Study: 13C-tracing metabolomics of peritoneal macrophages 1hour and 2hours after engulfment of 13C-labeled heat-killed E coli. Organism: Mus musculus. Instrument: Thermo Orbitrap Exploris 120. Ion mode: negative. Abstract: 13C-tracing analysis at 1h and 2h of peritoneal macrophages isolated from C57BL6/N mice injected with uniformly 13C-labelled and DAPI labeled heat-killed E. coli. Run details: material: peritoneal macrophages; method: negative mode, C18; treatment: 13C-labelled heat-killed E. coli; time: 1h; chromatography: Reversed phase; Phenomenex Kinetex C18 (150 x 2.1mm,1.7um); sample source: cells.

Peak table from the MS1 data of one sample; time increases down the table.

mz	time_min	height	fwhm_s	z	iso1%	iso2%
670.300	2.97	1.5e5	28	-	-	-
680.473	2.97	1.4e5	2	-	-	-
91.816	2.97	1.2e5	3	-	-	-
511.334	2.97	1.2e5	2	-	-	-
835.533	2.97	1.2e5	2	-	-	-
75.009	2.97	1.1e5	5	-	-	-
538.396	2.97	1.1e5	4	-	-	-
773.634	2.97	1.0e5	3	-	-	-
313.165	2.97	8.6e4	3	-	-	-
65.482	2.97	8.2e4	9	-	-	-
509.386	2.98	3.3e5	3	-	-	-
389.326	2.98	2.7e5	4	-	-	-
344.170	2.98	2.2e5	4	-	-	-
65.260	2.98	2.0e5	80	-	-	-
160.911	2.98	1.6e5	25	-	-	-
169.834	2.98	1.4e5	7	-	-	-
797.555	2.98	1.3e5	2	-	-	-
725.527	2.98	1.3e5	7	-	-	-
686.470	2.98	1.3e5	2	-	-	-
681.542	2.98	1.3e5	4	-	-	-
240.077	2.98	1.2e5	3	-	-	-
753.590	2.98	9.9e4	2	-	-	-
157.123	2.98	7.9e4	4	-	-	-
666.318	2.98	7.5e4	4	-	-	-
587.533	2.98	7.5e4	2	-	-	-
705.580	2.98	7.4e4	2	-	-	-
699.478	2.98	1.6e5	6	-	-	-
202.970	2.98	1.6e5	19	-	-	-
365.289	2.98	1.6e5	6	-	-	-
715.492	2.98	1.4e5	2	-	-	-
458.261	2.98	1.2e5	4	-	-	-
551.363	2.98	9.3e4	3	-	-	-
730.567	2.98	8.2e4	3	-	-	-
101.024	2.98	7.7e4	2	-	-	-
127.841	2.98	7.4e4	7	-	-	-
514.358	2.99	3.7e5	40	-	-	-
699.497	2.99	9.0e4	3	-	-	-
363.249	2.99	8.8e4	4	-	-	-
913.582	2.99	8.5e4	2	-	-	-
305.216	2.99	7.5e4	3	-	-	-
266.151	2.99	1.6e5	14	-	-	-
180.034	2.99	1.2e5	12	-	-	-
746.513	2.99	1.2e5	2	-	-	-
255.088	2.99	1.1e5	2	-	-	-
242.176	2.99	9.4e4	3	-	-	-
741.505	2.99	7.9e4	1	-	-	-
586.363	3.00	2.2e5	1	-	-	-
366.222	3.00	1.7e5	3	-	-	-
848.453	3.00	1.4e5	16	-	-	-
481.116	3.00	1.2e5	10	-	-	-
536.406	3.00	1.2e5	4	-	-	-
345.175	3.00	9.2e4	2	-	-	-
83.394	3.00	7.9e4	14	-	-	-
817.535	3.00	7.3e4	3	-	-	-
613.560	3.00	1.0e5	8	-	-	-
185.075	3.00	1.0e5	10	-	-	-
806.584	3.00	9.7e4	3	-	-	-
83.025	3.01	3.7e5	1	-	-	-
775.547	3.01	1.6e5	7	-	-	-
410.294	3.01	1.1e5	1	-	-	-
596.526	3.01	7.2e4	3	-	-	-
448.187	3.01	7.1e4	2	-	-	-
178.067	3.01	1.5e5	10	-	-	-
604.354	3.01	8.1e4	2	-	-	-
91.567	3.01	7.9e4	11	-	-	-
509.385	3.01	3.1e5	2	-	-	-
754.552	3.01	1.2e5	15	-	-	-
445.256	3.01	1.2e5	3	-	-	-
484.331	3.01	1.2e5	7	-	-	-
315.254	3.01	1.2e5	4	-	-	-
160.943	3.01	1.2e5	2	-	-	-
617.483	3.01	1.1e5	2	-	-	-
762.508	3.01	9.5e4	3	-	-	-
158.941	3.01	9.5e4	2	-	-	-
411.234	3.02	1.7e5	5	-	-	-
731.629	3.02	1.4e5	3	-	-	-
127.341	3.02	1.4e5	4	-	-	-
96.922	3.02	1.1e5	3	-	-	-
114.936	3.02	9.8e4	1	-	-	-
753.550	3.02	9.8e4	3	-	-	-
457.275	3.02	9.4e4	15	-	-	-
577.264	3.02	7.7e4	2	-	-	-
173.045	3.02	7.4e4	2	-	-	-
313.192	3.02	3.0e5	3	-	-	-
293.207	3.02	2.7e5	3	-	-	-
273.075	3.02	2.6e5	22	-	-	-
374.132	3.02	2.2e5	2	-	-	-
533.456	3.02	1.5e5	1	-	-	-
379.082	3.02	7.5e4	2	-	-	-
65.059	3.03	3.6e5	2	-	-	-
301.238	3.03	2.9e5	2	-	-	-
561.438	3.03	2.8e5	4	1	50	-
393.278	3.03	1.4e5	13	-	-	-
147.959	3.03	1.4e5	7	-	-	-
315.189	3.03	1.3e5	2	-	-	-
514.369	3.03	7.9e4	2	-	-	-
701.533	3.03	7.9e4	2	-	-	-
417.341	3.03	6.4e5	4	1	26	-
724.519	3.03	5.3e5	17	-	-	-
601.355	3.03	3.5e5	53	-	-	-
495.318	3.03	3.4e5	3	-	-	-
499.250	3.03	2.0e5	15	-	-	-
896.588	3.03	1.8e5	5	1	73	69
591.343	3.03	1.3e5	7	-	-	-
65.170	3.03	1.2e5	2	-	-	-
789.592	3.03	1.2e5	2	-	-	-
91.816	3.03	1.1e5	5	-	-	-
842.548	3.03	1.0e5	2	-	-	-
790.595	3.03	9.7e4	2	-	-	-
292.213	3.04	1.8e5	3	-	-	-
101.024	3.04	1.1e5	3	-	-	-
547.235	3.04	1.0e5	5	-	-	-
353.218	3.04	8.0e4	2	-	-	-
420.153	3.04	2.7e5	20	-	-	-
794.548	3.04	1.2e5	5	-	-	-
187.098	3.04	1.2e5	9	-	-	-
159.066	3.04	6.8e4	2	-	-	-
573.323	3.05	1.2e5	13	-	-	-
851.472	3.05	1.1e5	8	-	-	-
889.581	3.05	1.1e5	1	-	-	-
795.573	3.05	9.0e4	4	-	-	-
744.550	3.05	8.7e4	6	-	-	-
680.472	3.05	7.7e4	3	-	-	-
344.170	3.05	2.5e5	3	-	-	-
383.257	3.05	1.1e5	11	-	-	-
365.251	3.06	5.9e5	11	-	-	-
158.912	3.06	1.2e5	16	-	-	-
511.334	3.06	1.1e5	2	-	-	-
229.067	3.06	9.7e4	3	-	-	-
798.559	3.06	8.5e4	4	-	-	-
88.004	3.06	7.0e4	3	-	-	-
115.004	3.06	6.5e4	2	-	-	-
705.581	3.06	6.4e4	3	-	-	-
289.070	3.06	2.1e5	5	-	-	-
429.245	3.06	1.1e5	2	-	-	-
178.067	3.06	8.8e4	2	-	-	-
682.547	3.06	7.7e4	3	-	-	-
529.297	3.06	7.1e4	2	-	-	-
762.584	3.06	6.1e4	3	-	-	-
75.505	3.06	6.0e4	3	-	-	-
160.937	3.06	2.0e5	9	-	-	-
808.503	3.06	1.3e5	6	-	-	-
740.539	3.06	1.2e5	4	-	-	-
407.060	3.06	9.4e4	3	-	-	-
849.457	3.06	8.4e4	3	-	-	-
125.900	3.07	1.4e5	5	-	-	-
277.057	3.07	6.8e4	2	-	-	-
509.384	3.07	3.0e5	5	-	-	-
317.225	3.07	2.9e5	2	-	-	-
377.237	3.07	2.6e5	2	-	-	-
535.403	3.07	1.7e5	5	-	-	-
83.025	3.07	1.5e5	6	-	-	-
319.222	3.07	1.4e5	2	-	-	-
795.531	3.07	1.2e5	6	-	-	-
240.077	3.07	8.1e4	3	-	-	-
828.570	3.07	8.0e4	2	-	-	-
521.219	3.08	1.5e5	2	-	-	-
501.229	3.08	8.2e4	3	-	-	-
91.567	3.08	6.5e4	2	-	-	-
755.641	3.08	6.4e4	1	-	-	-
91.317	3.08	2.9e5	12	-	-	-
127.341	3.08	1.7e5	4	-	-	-
525.357	3.08	9.9e4	3	-	-	-
144.041	3.08	9.6e4	6	-	-	-
307.195	3.08	8.9e4	3	-	-	-
179.910	3.09	2.7e5	5	-	-	-
121.016	3.09	1.2e5	15	-	-	-
587.323	3.09	9.4e4	5	-	-	-
845.631	3.09	8.8e4	6	-	-	-
199.007	3.09	8.8e4	4	-	-	-
338.237	3.09	8.2e4	3	-	-	-
115.921	3.09	6.2e4	2	-	-	-
365.235	3.09	1.2e5	6	-	-	-
768.552	3.09	1.2e5	6	-	-	-
366.222	3.09	1.2e5	2	-	-	-
842.628	3.09	1.1e5	4	-	-	-
172.842	3.09	1.1e5	2	-	-	-
411.288	3.09	1.0e5	12	-	-	-
782.566	3.09	8.2e4	2	-	-	-
448.187	3.09	8.1e4	4	-	-	-
509.386	3.10	3.2e5	4	-	-	-
767.519	3.10	2.4e5	6	-	-	-
681.553	3.10	2.2e5	6	-	-	-
167.837	3.10	1.5e5	5	-	-	-
899.601	3.10	1.4e5	5	-	-	-
366.285	3.10	1.1e5	3	-	-	-
327.180	3.10	8.6e4	6	-	-	-
119.947	3.10	8.1e4	3	-	-	-
580.360	3.10	8.0e4	4	-	-	-
395.239	3.10	7.3e4	2	-	-	-
825.581	3.10	6.8e4	6	-	-	-
154.869	3.10	2.6e5	16	-	-	-
773.633	3.10	1.0e5	2	-	-	-
153.871	3.10	7.2e4	2	-	-	-
667.314	3.10	7.0e4	2	-	-	-
370.262	3.10	3.2e5	31	-	-	-
277.057	3.11	7.5e4	9	-	-	-
623.215	3.11	6.5e4	2	-	-	-
790.560	3.11	6.2e4	2	-	-	-
99.926	3.11	3.6e5	9	-	-	-
734.535	3.11	1.3e5	3	-	-	-
850.647	3.11	1.3e5	12	-	-	-
493.188	3.11	1.1e5	3	-	-	-
538.396	3.11	1.1e5	5	-	-	-
147.019	3.11	9.7e4	6	-	-	-
398.258	3.12	1.1e5	3	-	-	-
673.463	3.12	7.5e4	3	-	-	-
84.009	3.12	4.7e5	26	-	-	-
123.902	3.12	3.0e5	30	-	-	-
121.030	3.12	1.3e5	31	-	-	-
734.435	3.12	6.4e4	2	-	-	-
202.997	3.12	6.3e4	2	-	-	-
365.249	3.13	6.0e5	6	-	-	-
389.296	3.13	1.7e5	9	-	-	-
337.019	3.13	1.1e5	11	-	-	-
91.816	3.13	1.1e5	4	-	-	-
753.551	3.13	1.0e5	3	-	-	-
445.248	3.13	8.9e4	2	-	-	-
686.469	3.13	8.6e4	3	-	-	-
419.133	3.13	8.1e4	2	-	-	-
650.521	3.13	7.7e4	3	-	-	-
551.363	3.13	7.0e4	4	-	-	-
127.341	3.13	1.6e5	2	-	-	-
100.934	3.13	1.4e5	24	-	-	-
411.170	3.13	1.1e5	4	-	-	-
698.973	3.13	1.0e5	2	-	-	-
845.566	3.13	7.9e4	2	-	-	-
443.268	3.13	7.8e4	4	-	-	-
680.973	3.14	1.2e5	6	-	-	-
126.905	3.14	1.1e5	19	-	-	-
673.481	3.14	1.1e5	2	-	-	-
407.061	3.14	1.0e5	4	-	-	-
378.294	3.14	8.8e4	10	-	-	-
793.557	3.14	8.8e4	8	-	-	-
516.956	3.14	8.1e4	5	-	-	-
153.871	3.14	7.9e4	5	-	-	-
791.402	3.14	7.1e4	4	-	-	-
65.015	3.14	1.4e5	5	-	-	-
824.647	3.14	1.2e5	5	-	-	-
799.551	3.14	1.2e5	3	-	-	-
307.264	3.14	1.2e5	2	-	-	-
813.546	3.14	1.2e5	8	-	-	-
403.325	3.14	1.1e5	7	-	-	-
842.547	3.14	9.8e4	2	-	-	-
97.328	3.14	9.2e4	4	-	-	-
575.248	3.14	7.4e4	5	-	-	-
718.531	3.14	7.2e4	2	-	-	-
874.490	3.14	7.2e4	2	-	-	-
796.563	3.14	6.8e4	2	-	-	-
112.015	3.15	1.0e5	5	-	-	-
835.533	3.15	8.7e4	2	-	-	-
116.926	3.15	3.4e5	4	-	-	-
445.256	3.15	1.3e5	9	-	-	-
115.921	3.15	6.2e4	4	-	-	-
393.278	3.15	1.7e5	3	-	-	-
151.874	3.15	1.7e5	5	-	-	-
135.042	3.15	1.5e5	5	-	-	-
690.508	3.15	1.1e5	3	-	-	-
613.560	3.15	8.7e4	2	-	-	-
91.567	3.15	7.6e4	6	-	-	-
331.284	3.15	6.6e4	3	-	-	-
160.868	3.16	1.9e5	4	-	-	-
439.301	3.16	1.8e5	3	-	-	-
673.463	3.16	1.3e5	15	-	-	-
761.516	3.16	1.1e5	4	-	-	-
740.538	3.16	1.1e5	2	-	-	-
381.240	3.16	1.1e5	8	-	-	-
119.947	3.16	1.0e5	8	-	-	-
447.182	3.16	5.8e4	2	-	-	-
491.191	3.17	2.3e5	7	-	-	-
402.142	3.17	1.7e5	14	-	-	-
365.288	3.17	1.5e5	3	-	-	-
797.556	3.17	1.4e5	6	-	-	-
349.073	3.17	1.0e5	3	-	-	-
521.219	3.17	8.8e4	3	-	-	-
604.354	3.17	8.4e4	2	-	-	-
573.332	3.17	7.3e4	2	-	-	-
413.231	3.17	6.7e4	3	-	-	-
345.168	3.17	3.2e5	42	-	-	-
366.222	3.17	1.8e5	11	-	-	-
650.305	3.17	1.1e5	11	-	-	-
904.537	3.17	6.8e4	2	-	-	-
699.517	3.18	1.9e5	16	-	-	-
753.591	3.18	9.4e4	5	-	-	-
403.138	3.18	3.7e5	44	-	-	-
192.083	3.18	1.0e5	5	-	-	-
91.816	3.18	9.6e4	3	-	-	-
513.303	3.18	9.5e4	4	-	-	-
110.899	3.18	9.1e4	6	-	-	-
467.232	3.18	9.0e4	5	-	-	-
125.900	3.19	1.3e5	6	-	-	-
168.989	3.19	1.3e5	4	-	-	-
806.487	3.19	1.1e5	6	-	-	-
423.145	3.19	1.1e5	13	-	-	-
185.075	3.19	1.0e5	3	-	-	-
240.077	3.19	9.2e4	4	-	-	-
564.250	3.19	8.9e4	5	-	-	-
647.306	3.19	4.1e5	47	-	-	-
269.249	3.19	3.7e5	2	-	-	-
99.926	3.19	3.7e5	4	-	-	-
160.937	3.19	2.4e5	8	-	-	-
83.025	3.19	9.8e4	3	-	-	-
735.519	3.19	9.6e4	3	-	-	-
156.945	3.19	4.2e5	46	-	-	-
93.021	3.19	2.1e5	3	-	-	-
160.038	3.19	1.6e5	9	-	-	-
673.965	3.19	1.1e5	7	-	-	-
218.852	3.19	9.9e4	4	-	-	-
464.315	3.19	7.4e4	2	-	-	-
645.131	3.20	2.1e5	2	1	37	-
422.150	3.20	1.6e5	7	-	-	-
266.151	3.20	1.5e5	4	-	-	-
172.843	3.20	1.3e5	5	-	-	-
411.234	3.20	1.3e5	12	-	-	-
744.550	3.20	1.2e5	9	-	-	-
599.544	3.20	9.4e4	2	-	-	-
75.506	3.20	9.2e4	10	-	-	-
174.840	3.20	8.7e4	2	-	-	-
369.268	3.20	5.1e5	2	-	-	-
509.385	3.20	3.2e5	2	-	-	-
649.303	3.20	2.5e5	6	-	-	-
114.949	3.20	2.3e5	28	-	-	-
681.544	3.20	1.8e5	5	-	-	-
127.341	3.20	1.6e5	11	-	-	-
768.513	3.20	1.5e5	15	1	68	-
565.245	3.20	1.2e5	4	-	-	-
775.548	3.20	1.1e5	6	-	-	-
538.397	3.20	1.0e5	3	-	-	-
698.973	3.20	9.2e4	2	-	-	-
97.328	3.20	9.0e4	1	-	-	-
842.547	3.20	8.6e4	3	-	-	-
229.067	3.20	7.3e4	3	-	-	-
661.376	3.21	1.9e5	4	-	-	-
798.559	3.21	1.2e5	6	-	-	-
761.534	3.21	2.0e5	3	-	-	-
509.330	3.21	2.0e5	36	-	-	-
443.232	3.21	9.4e4	6	-	-	-
849.456	3.21	9.0e4	7	-	-	-
647.128	3.21	8.7e4	2	-	-	-
587.324	3.21	8.3e4	3	-	-	-
509.386	3.22	3.4e5	2	-	-	-
377.299	3.22	2.3e5	1	-	-	-
389.326	3.22	2.2e5	11	-	-	-
445.248	3.22	1.1e5	3	-	-	-
91.816	3.22	9.3e4	2	-	-	-
118.970	3.22	8.2e4	2	-	-	-
631.366	3.22	8.1e4	2	-	-	-
389.287	3.22	7.7e4	3	-	-	-
525.357	3.22	7.5e4	4	-	-	-
347.094	3.22	6.4e5	54	-	-	-
80.975	3.22	1.8e5	15	-	-	-
80.002	3.22	1.7e5	11	-	-	-
536.407	3.22	1.2e5	4	-	-	-
521.219	3.22	9.9e4	1	-	-	-
734.436	3.22	8.6e4	2	-	-	-
240.077	3.22	8.3e4	2	-	-	-
75.009	3.22	7.9e4	2	-	-	-
429.245	3.22	7.7e4	4	-	-	-
255.088	3.23	1.0e5	8	-	-	-
821.626	3.23	8.6e4	4	-	-	-
809.506	3.23	8.5e4	3	-	-	-
160.868	3.23	1.1e5	3	-	-	-
837.549	3.23	8.7e4	5	-	-	-
166.994	3.23	8.4e4	1	-	-	-
481.331	3.24	6.7e5	75	-	-	-
752.551	3.24	3.8e5	28	-	-	-
739.512	3.24	3.0e5	14	-	-	-
850.469	3.24	1.9e5	9	-	-	-
806.487	3.24	1.1e5	10	-	-	-
82.972	3.24	1.1e5	10	-	-	-
187.098	3.24	8.4e4	6	-	-	-
147.019	3.24	8.0e4	3	-	-	-
116.933	3.24	1.6e5	5	-	-	-
845.632	3.24	1.2e5	5	-	-	-
284.268	3.24	1.2e5	3	-	-	-
383.257	3.24	1.2e5	5	-	-	-
199.007	3.24	9.5e4	2	-	-	-
91.816	3.24	9.2e4	2	-	-	-
699.979	3.24	7.7e4	2	-	-	-
115.921	3.24	7.3e4	2	-	-	-
126.905	3.24	1.1e5	2	-	-	-
484.331	3.24	9.6e4	2	-	-	-
306.196	3.24	6.7e4	2	-	-	-
268.059	3.25	1.1e5	10	-	-	-
389.323	3.25	2.3e5	7	-	-	-
160.937	3.25	2.0e5	2	-	-	-
458.261	3.25	8.2e4	5	-	-	-
717.527	3.26	2.6e5	32	-	-	-
547.235	3.26	1.3e5	5	-	-	-
521.219	3.26	1.1e5	11	-	-	-
523.341	3.26	9.5e4	2	-	-	-
791.542	3.26	8.0e4	3	-	-	-
365.250	3.26	6.1e5	24	1	16	-
369.269	3.26	5.0e5	3	-	-	-
389.293	3.26	2.6e5	13	-	-	-
275.071	3.26	2.1e5	8	-	-	-
551.363	3.26	1.5e5	6	-	-	-
417.172	3.26	1.5e5	23	-	-	-
518.281	3.26	1.3e5	7	-	-	-
315.254	3.26	1.2e5	11	-	-	-
